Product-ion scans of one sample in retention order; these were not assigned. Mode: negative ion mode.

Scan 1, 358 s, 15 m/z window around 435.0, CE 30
53.9160/15% | 57.0331/50% | 57.2528/16% |
59.0125/26% | 61.9870/20% | 73.0280/30% |
87.0074/33% | 88.3732/20% | 91.7559/43% |
99.9243/22% | 102.9550/31% | 112.9843/24% |
113.9282/19% | 115.9194/20% | 121.5996/19% |
146.9602/75% | 164.9266/41% | 172.0971/18% |
174.9555/100% | 196.9431/41% | 198.6412/18% |
212.3266/20% | 227.5348/20% | 264.8990/22% |
304.9132/28% | 311.1675/32% | 317.2841/21% |
381.3394/30%

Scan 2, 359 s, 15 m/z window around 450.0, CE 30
54.1460/21% | 57.0331/67% | 59.0126/30% |
59.8825/22% | 61.9868/47% | 62.7676/21% |
69.8573/22% | 77.0866/23% | 80.6457/22% |
83.0489/48% | 87.0073/43% | 87.8111/26% |
94.9792/25% | 97.0645/35% | 99.9244/89% |
112.9843/42% | 115.9200/33% | 146.9599/71% |
173.0823/21% | 174.9552/100% | 196.9426/61% |
245.1784/24% | 326.8985/30% | 387.2733/27% |
389.2551/60% | 390.2580/32% | 407.2660/31%

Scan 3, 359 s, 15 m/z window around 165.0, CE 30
68.9943/100% | 102.9873/7% | 116.9272/29% |
130.9824/9% | 132.9800/4% | 136.9311/12% |
138.9281/4% | 142.9238/4%

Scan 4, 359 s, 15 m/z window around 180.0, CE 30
116.9272/7% | 118.9649/56% | 146.9600/100% |
154.9463/9% | 168.9619/5% | 174.9550/6%

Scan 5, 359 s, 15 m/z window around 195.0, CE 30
57.0330/25% | 57.9966/18% | 58.9933/58% |
59.0122/17% | 61.9870/90% | 73.0280/11% |
87.0071/14% | 93.0332/9% | 99.0068/9% |
99.9241/30% | 102.9472/17% | 115.9193/52% |
116.9272/12% | 121.0281/9% | 125.0959/16% |
129.0543/27% | 135.0439/19% | 139.1115/24% |
142.9235/12% | 143.9319/20% | 146.8629/9% |
150.9140/15% | 154.9462/17% | 155.1063/30% |
160.8412/36% | 162.8390/36% | 164.8344/11% |
168.9618/100% | 170.9365/20% | 177.9019/40% |
178.9012/11% | 182.9774/18% | 186.9717/12% |
191.1063/16% | 193.0876/10% | 194.9049/20%

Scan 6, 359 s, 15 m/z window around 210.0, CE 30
57.0330/19% | 59.0123/17% | 79.9559/7% |
97.0645/10% | 115.9191/13% | 116.9270/25% |
118.9648/9% | 125.0954/8% | 131.0124/9% |
134.9588/7% | 141.9275/10% | 142.9238/30% |
144.0078/100% | 145.0108/9% | 148.9554/11% |
152.9699/10% | 159.0072/17% | 160.9340/9% |
162.9535/9% | 168.9619/13% | 169.1587/9% |
171.0186/15% | 171.1014/13% | 172.0035/9% |
177.9019/7% | 178.9100/32% | 180.9651/84% |
181.9661/13% | 182.9629/15% | 182.9772/15% |
197.9912/60% | 198.9934/7% | 204.0294/18% |
207.0114/43% | 207.1380/18% | 208.9589/8%

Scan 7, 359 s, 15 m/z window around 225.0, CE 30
51.0712/27% | 59.0123/43% | 60.2726/31% |
64.9903/34% | 68.4046/36% | 71.6815/35% |
72.4751/37% | 76.9218/41% | 76.9927/37% |
91.7563/48% | 93.9735/34% | 95.7416/35% |
96.5372/37% | 130.9820/50% | 142.9226/70% |
146.9603/47% | 158.9770/59% | 167.1428/61% |
177.9020/57% | 180.9651/100% | 186.8718/49% |
194.9807/65% | 196.9938/89% | 211.1331/81% |
218.0313/66% | 219.0281/42%

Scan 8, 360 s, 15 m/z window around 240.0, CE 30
57.0331/12% | 58.9931/4% | 59.0124/15% |
61.9869/6% | 79.9560/5% | 83.0489/4% |
87.0074/27% | 97.0644/9% | 99.0436/4% |
102.0041/4% | 102.9554/12% | 103.0003/11% |
104.9525/5% | 118.9646/18% | 136.9310/8% |
142.9241/6% | 146.9599/100% | 171.1013/4% |
174.9549/74% | 177.9021/5% | 181.1589/9% |
194.9056/4% | 195.1389/5% | 196.9427/7% |
210.9585/5% | 225.1500/9% | 233.1540/5% |
239.0674/6% | 239.2014/9%

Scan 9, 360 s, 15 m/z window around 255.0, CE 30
61.9868/5% | 87.0072/6% | 112.9842/5% |
115.9192/4% | 130.0158/6% | 131.0121/6% |
255.1964/9% | 255.2325/100%

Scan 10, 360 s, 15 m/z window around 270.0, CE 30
57.0332/8% | 59.0124/14% | 87.0071/9% |
96.9587/43% | 97.0646/6% | 107.0486/8% |
121.0282/48% | 127.1114/64% | 130.9826/5% |
131.0123/11% | 134.0360/100% | 135.0436/4% |
138.9272/5% | 147.0072/14% | 180.9654/15% |
208.9604/6% | 233.1533/11% | 265.1477/30% |
266.1508/4% | 267.2321/4% | 269.2126/13% |
269.2480/8%

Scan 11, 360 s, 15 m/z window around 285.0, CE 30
57.0330/9% | 59.0123/7% | 87.0071/8% |
96.9586/9% | 118.9649/5% | 120.9605/4% |
127.1114/5% | 130.9823/10% | 134.0355/5% |
135.0390/4% | 136.9310/5% | 146.9597/21% |
148.9555/9% | 158.9775/6% | 174.9546/17% |
194.9803/5% | 222.9754/5% | 227.2009/6% |
279.1626/5% | 281.2480/8% | 283.2638/100% |
284.2682/21% | 285.2064/6%

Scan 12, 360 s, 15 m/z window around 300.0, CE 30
57.0331/11% | 59.0125/22% | 61.9867/9% |
71.0484/6% | 83.0489/6% | 87.0073/15% |
91.7554/5% | 92.9266/10% | 96.9587/25% |
102.9555/16% | 108.0204/13% | 118.9651/18% |
132.9809/7% | 136.9315/19% | 138.9276/7% |
146.9600/86% | 158.9776/7% | 160.9767/6% |
164.9263/19% | 174.9551/63% | 183.0108/44% |
184.0182/7% | 196.9430/14% | 200.1555/5% |
227.2011/79% | 228.2045/10% | 249.0919/5% |
277.0865/14% | 293.1796/12% | 295.1890/16% |
297.1527/100% | 297.2428/67% | 298.1570/15% |
298.2470/15% | 299.1499/11% | 299.2583/28%

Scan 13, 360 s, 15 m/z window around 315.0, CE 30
57.0330/6% | 59.0123/4% | 83.0486/5% |
87.0074/6% | 96.9584/5% | 99.0435/6% |
112.9841/7% | 146.9600/13% | 174.9549/10% |
183.0110/66% | 184.0162/8% | 311.1683/100% |
311.2604/6% | 312.1711/23%

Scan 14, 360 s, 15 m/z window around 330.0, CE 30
57.0330/6% | 59.0124/5% | 87.0071/4% |
166.9924/4% | 183.0111/68% | 184.0169/7% |
325.1840/100% | 326.1872/21% | 327.1820/8%

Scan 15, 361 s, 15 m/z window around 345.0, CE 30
57.0331/12% | 59.0124/10% | 87.0073/10% |
91.7613/6% | 95.8856/4% | 96.9584/6% |
113.0594/6% | 116.9269/5% | 121.0281/7% |
127.1119/5% | 134.0358/8% | 146.9601/7% |
148.9551/5% | 170.0037/4% | 180.9653/15% |
183.0110/79% | 184.0157/11% | 186.9141/5% |
208.9578/4% | 214.9080/4% | 277.1424/6% |
283.2636/6% | 339.1996/100% | 339.2903/14% |
340.2036/24% | 340.2942/8% | 342.4694/5%

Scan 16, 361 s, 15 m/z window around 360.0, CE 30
50.3909/19% | 57.0333/60% | 59.0125/46% |
61.9869/44% | 70.9293/28% | 72.7068/26% |
83.0486/25% | 87.0076/69% | 96.9588/47% |
97.0646/31% | 104.9525/28% | 112.9839/40% |
118.9647/69% | 132.9808/43% | 146.9599/100% |
158.9774/38% | 160.9755/51% | 180.9657/42% |
183.0115/32% | 194.9801/48% | 196.9429/91% |
211.9727/29% | 222.9756/37% | 224.9381/74% |
227.2017/48% | 297.1539/73% | 353.3067/56% |
357.1609/77%

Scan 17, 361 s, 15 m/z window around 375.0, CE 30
51.2430/7% | 57.0332/26% | 58.7211/8% |
59.0125/21% | 61.9869/18% | 72.0063/9% |
73.0281/10% | 75.8127/8% | 76.0984/8% |
87.0073/20% | 90.9123/9% | 95.5620/9% |
97.0644/14% | 113.0592/11% | 113.4193/8% |
115.2051/10% | 115.9191/13% | 118.9649/13% |
120.2540/10% | 146.9599/88% | 164.9262/20% |
165.7980/8% | 174.9552/100% | 178.9321/10% |
181.7343/8% | 183.0113/11% | 196.9429/16% |
210.0719/21% | 213.6346/9% | 214.7927/9% |
238.9543/10% | 311.1691/66% | 339.6134/11% |
369.3013/15%

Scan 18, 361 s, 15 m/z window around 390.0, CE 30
51.8361/12% | 56.1571/13% | 57.0331/32% |
61.9867/17% | 68.0893/15% | 83.0488/35% |
84.2694/15% | 87.0071/46% | 91.7618/15% |
95.0482/17% | 97.0645/20% | 113.0593/18% |
115.9193/18% | 123.1180/14% | 125.0593/17% |
146.9598/20% | 158.8513/15% | 183.0117/29% |
286.4320/16% | 325.1848/100% | 326.1904/25%

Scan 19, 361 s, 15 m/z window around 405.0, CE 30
55.8843/24% | 57.0332/96% | 59.0123/85% |
61.9868/31% | 62.3988/27% | 68.9418/31% |
74.0320/32% | 83.0484/31% | 87.0072/47% |
92.9267/31% | 94.9240/29% | 95.0488/43% |
97.0645/37% | 99.0435/31% | 126.5260/28% |
146.9594/48% | 148.9553/31% | 149.6481/31% |
158.3183/29% | 159.5763/31% | 231.8667/38% |
267.0796/33% | 339.1993/98% | 343.3994/37% |
359.3291/35% | 389.2549/100% | 390.2544/40%

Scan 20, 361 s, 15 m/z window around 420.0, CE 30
56.6307/16% | 57.0331/27% | 59.0124/41% |
60.1694/17% | 61.9870/24% | 73.9513/17% |
80.8893/17% | 87.0072/47% | 92.0222/22% |
92.9265/21% | 97.0645/58% | 99.9243/44% |
102.9550/18% | 105.1485/18% | 115.9194/28% |
136.9315/20% | 146.9606/100% | 148.9553/35% |
173.9437/24% | 174.9543/76% | 176.8943/28% |
177.9027/42% | 219.1118/22% | 226.1348/24% |
231.6151/21% | 264.8998/21% | 357.1601/52% |
371.2489/24% | 389.2559/58%

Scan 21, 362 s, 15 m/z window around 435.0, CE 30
57.0331/54% | 59.0072/13% | 59.0123/29% |
61.9871/16% | 69.0331/23% | 83.0487/27% |
87.0073/19% | 97.0645/29% | 99.0438/19% |
99.9246/40% | 102.2042/17% | 112.9838/22% |
113.0594/20% | 115.9193/25% | 130.1846/16% |
136.9321/16% | 146.9601/75% | 149.2242/18% |
174.9549/100% | 180.9644/22% | 196.9436/26% |
227.2018/29% | 228.1391/19% | 282.6124/18% |
368.7400/19% | 381.3364/37% | 382.3415/32%

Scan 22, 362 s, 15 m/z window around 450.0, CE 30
51.0010/20% | 51.7137/22% | 52.1074/25% |
57.0331/83% | 59.0124/31% | 61.9868/23% |
66.5635/23% | 73.0279/49% | 73.4437/27% |
80.1888/24% | 83.0488/76% | 87.0073/61% |
99.4292/30% | 99.9242/100% | 112.9844/41% |
113.0589/28% | 115.9198/33% | 146.9602/58% |
174.9546/78% | 177.9023/30% | 181.1593/24% |
190.6139/27% | 196.9418/58% | 202.3699/30% |
213.5756/27% | 215.0090/57% | 247.7025/30% |
247.7290/26% | 250.7598/26% | 267.9019/27% |
325.1853/44% | 389.2562/97% | 399.1236/28%

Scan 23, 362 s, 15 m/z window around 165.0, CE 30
68.9943/100% | 102.9873/6% | 116.9272/24% |
130.9823/8% | 136.9311/10%

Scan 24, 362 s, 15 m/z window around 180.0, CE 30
116.9271/8% | 118.9649/53% | 146.9600/100% |
154.9462/9% | 168.9619/4% | 174.9552/7%

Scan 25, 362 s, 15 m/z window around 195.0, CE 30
57.0331/18% | 57.9968/19% | 58.9932/59% |
59.0125/18% | 61.9869/79% | 76.9689/11% |
83.0483/12% | 87.0074/18% | 99.9243/27% |
111.0805/13% | 115.9193/60% | 125.0958/18% |
129.0544/29% | 130.9435/10% | 135.0437/20% |
139.1116/26% | 141.9269/13% | 142.9237/15% |
143.9319/14% | 150.9143/23% | 153.0923/14% |
154.9462/25% | 155.1066/19% | 160.8411/38% |
162.8376/22% | 164.8357/10% | 168.9619/100% |
169.9617/11% | 170.9365/22% | 172.9340/18% |
177.9022/46% | 182.9781/31% | 184.8750/12% |
191.1071/19% | 194.9043/23% | 195.1391/12%

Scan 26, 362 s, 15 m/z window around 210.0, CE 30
57.0330/13% | 59.0123/20% | 73.0278/11% |
79.9561/9% | 93.0331/13% | 97.0642/11% |
115.9192/17% | 116.9269/21% | 120.9607/16% |
131.0120/11% | 134.9591/9% | 141.9270/9% |
142.9235/44% | 143.0492/12% | 143.0698/9% |
144.0078/89% | 148.9558/18% | 152.9698/14% |
159.0073/15% | 160.9340/14% | 168.9616/19% |
171.0184/11% | 171.1013/11% | 177.9021/12% |
178.9104/47% | 179.9094/9% | 180.9651/100% |
181.9662/21% | 182.9622/23% | 182.9778/21% |
186.9134/8% | 197.9907/77% | 204.0293/25% |
207.0118/38% | 207.1385/17% | 208.9213/13%

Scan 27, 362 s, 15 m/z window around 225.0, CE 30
57.0332/41% | 57.6685/22% | 58.5439/21% |
60.4578/21% | 61.9864/24% | 72.8133/23% |
73.0280/31% | 83.0489/31% | 83.0709/24% |
87.0069/46% | 88.0649/26% | 88.9825/27% |
92.9264/34% | 118.9646/29% | 130.9824/100% |
133.4908/23% | 142.9231/57% | 146.0937/26% |
154.8963/27% | 158.9769/55% | 164.9253/33% |
166.9845/44% | 167.1427/51% | 177.9022/67% |
180.9648/91% | 184.8748/38% | 187.8719/31% |
191.9177/46% | 194.9804/82% | 196.9435/49% |
196.9935/71% | 211.1334/51% | 219.0274/41%

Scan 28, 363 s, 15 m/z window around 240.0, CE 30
57.0331/12% | 59.0124/12% | 61.9869/6% |
79.9558/7% | 83.0488/8% | 87.0072/32% |
97.0646/8% | 102.9551/14% | 103.0001/7% |
115.9196/6% | 118.9650/25% | 129.0544/4% |
135.0800/4% | 136.9319/7% | 142.9234/6% |
146.9600/100% | 147.9634/4% | 153.0910/5% |
154.9469/5% | 174.9548/67% | 177.9023/4% |
178.9474/5% | 181.1586/9% | 191.9186/5% |
195.1387/4% | 196.9428/5% | 197.1545/4% |
210.9596/5% | 225.1489/8% | 233.1548/6% |
239.0672/7% | 239.0919/5% | 239.2013/9%

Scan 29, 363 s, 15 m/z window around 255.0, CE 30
87.0073/6% | 112.9840/5% | 130.0157/6% |
131.0123/5% | 253.2161/4% | 255.1966/8% |
255.2326/100%

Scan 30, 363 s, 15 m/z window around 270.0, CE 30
57.0332/8% | 59.0123/11% | 73.0278/5% |
87.0073/9% | 96.9585/36% | 97.0643/4% |
107.0491/7% | 121.0281/46% | 127.1115/55% |
131.0124/6% | 134.0360/100% | 135.0440/6% |
138.9267/5% | 147.0078/11% | 180.9654/11% |
205.1591/4% | 233.1538/7% | 265.1477/27% |
269.2115/10% | 269.2475/7%

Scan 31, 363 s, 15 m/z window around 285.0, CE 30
57.0330/7% | 59.0122/9% | 73.0279/4% |
83.0486/5% | 87.0071/7% | 96.9584/9% |
97.0643/6% | 120.9606/8% | 130.9820/7% |
135.0392/6% | 136.9307/5% | 146.9600/20% |
148.9555/10% | 158.9769/4% | 164.9265/4% |
174.9541/11% | 194.9811/9% | 196.9425/5% |
281.2475/9% | 283.2636/100% | 284.2669/19% |
285.2063/5%

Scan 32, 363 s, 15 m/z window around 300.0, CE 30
57.0331/10% | 59.0124/19% | 61.9869/9% |
79.9557/10% | 83.0488/7% | 87.0073/18% |
92.9266/10% | 96.9585/32% | 97.0643/9% |
102.9555/23% | 108.0204/14% | 112.9843/7% |
118.9650/17% | 132.9807/8% | 136.9314/17% |
138.9283/10% | 146.9598/100% | 164.9261/19% |
174.9548/59% | 180.9652/7% | 183.0110/67% |
196.9435/10% | 210.9586/10% | 225.2236/7% |
227.2007/52% | 228.2047/8% | 238.9539/6% |
277.0877/15% | 293.1795/16% | 295.1887/7% |
297.1525/92% | 297.2427/69% | 298.1563/20% |
298.2478/14% | 299.1501/12% | 299.2577/29%

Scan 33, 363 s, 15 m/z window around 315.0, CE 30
57.0330/5% | 87.0071/5% | 96.9587/5% |
112.9839/8% | 146.9598/12% | 174.9548/11% |
183.0110/57% | 184.0160/8% | 311.1684/100% |
312.1711/22% | 313.1667/6%

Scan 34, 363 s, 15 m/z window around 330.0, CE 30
59.0123/5% | 87.0072/6% | 115.9193/4% |
183.0110/71% | 184.0157/8% | 325.1837/100% |
326.1866/20% | 327.1813/6%

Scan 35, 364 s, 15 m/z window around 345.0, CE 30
57.0331/12% | 59.0123/9% | 71.0125/5% |
79.9560/7% | 87.0074/10% | 91.7552/6% |
95.0489/6% | 96.9587/6% | 97.0644/8% |
119.0486/6% | 121.0280/5% | 127.1114/7% |
134.0362/10% | 138.9277/4% | 141.3808/4% |
148.9562/5% | 163.8609/4% | 180.9658/11% |
183.0112/71% | 184.0155/5% | 197.0276/7% |
208.9614/5% | 259.1241/5% | 277.1459/6% |
283.2643/6% | 339.1991/100% | 339.2383/7% |
339.2893/13% | 340.2021/23% | 340.2921/6% |
341.1991/8% | 341.3044/6%

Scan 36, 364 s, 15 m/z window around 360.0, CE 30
57.0331/62% | 59.0124/54% | 61.9869/37% |
73.0279/29% | 81.0333/28% | 83.0488/31% |
85.6522/23% | 86.6219/20% | 87.0022/22% |
87.0073/76% | 96.9588/23% | 97.0647/22% |
105.6906/22% | 115.9187/26% | 118.9646/22% |
121.3520/24% | 128.8982/28% | 130.9826/43% |
132.9806/44% | 146.9598/88% | 148.9552/24% |
174.9771/24% | 178.9326/23% | 180.9648/54% |
183.0114/40% | 194.9806/49% | 196.9428/100% |
222.9778/33% | 224.9383/67% | 227.2010/28% |
297.1539/47% | 297.2424/40% | 353.3069/55% |
355.3237/33% | 357.1573/37% | 360.2204/29%

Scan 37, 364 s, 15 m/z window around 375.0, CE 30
50.1371/8% | 54.2103/8% | 57.0330/29% |
59.0124/20% | 61.9868/12% | 73.0686/12% |
87.0073/20% | 129.0552/11% | 130.6311/10% |
136.9305/13% | 146.9597/100% | 173.5428/10% |
174.9549/89% | 183.0107/17% | 196.9431/16% |
208.8280/11% | 210.0498/9% | 210.0717/29% |
227.4104/11% | 230.9480/11% | 311.1681/71% |
373.1832/20%

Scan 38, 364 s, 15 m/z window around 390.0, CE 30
57.0332/53% | 58.4572/11% | 59.0125/29% |
61.3202/12% | 61.9868/16% | 64.9044/13% |
68.3971/11% | 68.7739/11% | 73.0279/16% |
85.0286/12% | 87.0072/48% | 91.7620/25% |
108.0204/13% | 110.8945/13% | 112.9844/17% |
113.0594/12% | 115.9193/19% | 127.4050/13% |
132.9781/14% | 174.9536/16% | 183.0119/26% |
187.2664/16% | 192.7181/12% | 196.9444/14% |
251.1553/12% | 260.5107/14% | 325.1844/100% |
326.1869/30% | 334.1588/15% | 383.3493/46% |
387.2765/19%

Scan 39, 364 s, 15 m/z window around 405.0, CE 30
57.0332/50% | 59.0124/53% | 61.9867/26% |
74.0553/27% | 76.4832/23% | 80.9633/24% |
81.3040/22% | 87.0073/92% | 87.6105/26% |
92.9269/49% | 96.9587/30% | 97.0645/32% |
111.0447/24% | 148.5305/27% | 166.9788/25% |
224.1957/26% | 339.1990/79% | 387.2758/34% |
389.2546/100%

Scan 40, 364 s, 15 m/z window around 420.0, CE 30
54.7935/18% | 55.2626/18% | 57.0330/51% |
59.0125/22% | 61.9868/28% | 70.7655/17% |
73.0275/24% | 73.8759/22% | 86.4363/19% |
87.0071/62% | 90.6663/20% | 90.8260/18% |
91.7620/45% | 95.0484/24% | 97.0643/48% |
99.0426/24% | 99.9244/100% | 113.0597/32% |
115.9194/52% | 146.9598/80% | 148.9558/39% |
160.9346/21% | 164.9263/32% | 173.9435/33% |
174.9538/49% | 176.8927/23% | 177.9018/71% |
231.8705/23% | 247.6619/23% | 264.9000/30% |
297.2957/29% | 326.9017/36% | 338.8729/22% |
389.2531/67%

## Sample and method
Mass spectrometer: Thermo Q Exactive Orbitrap
Study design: Affinity purification of His-tagged E. coli essential enzymes and transcription factors overexpressed in E. coli, followed by LC-MS of co-purified endogenous small molecule ligands. Each bait protein was pulled down from cells grown in terrific broth, with standard mixes run for compound identification.
This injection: run type: standard; material: small molecule standard mixes; method: negative ion mode, C18 reversed phase; chromatography: Reversed phase; Thermo Hypersil GOLD aQ C18 (100 x 2.1mm,1.9um); pulldowngroup: standards
Title: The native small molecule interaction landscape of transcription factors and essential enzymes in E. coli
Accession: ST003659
